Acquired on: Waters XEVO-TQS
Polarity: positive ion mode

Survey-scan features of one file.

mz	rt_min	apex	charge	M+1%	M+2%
309.725	0.32	4.9e6	-	-	-
144.106	0.69	5.4e6	-	-	-
143.082	0.69	5.2e6	-	-	-
427.257	0.74	1.4e7	-	-	-
146.539	0.74	5.7e6	-	-	-
228.934	0.74	5.1e6	-	-	-
136.296	0.74	5.1e6	-	-	-
527.244	0.79	1.5e7	-	-	-
184.888	0.79	5.5e6	-	-	-
176.694	0.79	5.4e6	-	-	-
217.091	0.79	5.2e6	-	-	-
333.091	0.79	5.0e6	-	-	-
203.326	0.84	5.1e6	-	-	-
121.954	0.90	5.2e6	-	-	-
117.985	1.00	9.7e6	-	-	-
156.847	1.05	6.1e6	-	-	-
144.939	1.16	1.7e7	-	-	-
159.856	1.16	9.8e6	-	-	-
251.533	1.16	6.4e6	-	-	-
176.950	1.16	5.7e6	-	-	-
144.875	1.21	1.7e7	-	-	-
251.853	1.21	1.4e7	-	-	-
233.096	1.21	1.4e7	-	-	-
144.619	1.21	1.3e7	-	-	-
251.981	1.21	1.3e7	-	-	-
232.711	1.21	1.2e7	-	-	-
233.031	1.21	1.1e7	-	-	-
232.775	1.21	1.1e7	-	-	-
232.839	1.21	1.0e7	-	-	-
144.555	1.21	8.8e6	-	-	-
210.561	1.21	8.6e6	-	-	-
146.923	1.21	6.8e6	-	-	-
233.352	1.21	6.2e6	-	-	-
235.016	1.21	5.7e6	-	-	-
154.862	1.21	5.3e6	-	-	-
172.660	1.21	5.0e6	-	-	-
173.108	1.27	7.2e6	-	-	-
172.980	1.27	7.1e6	-	-	-
172.916	1.27	6.5e6	-	-	-
172.724	1.27	5.9e6	-	-	-
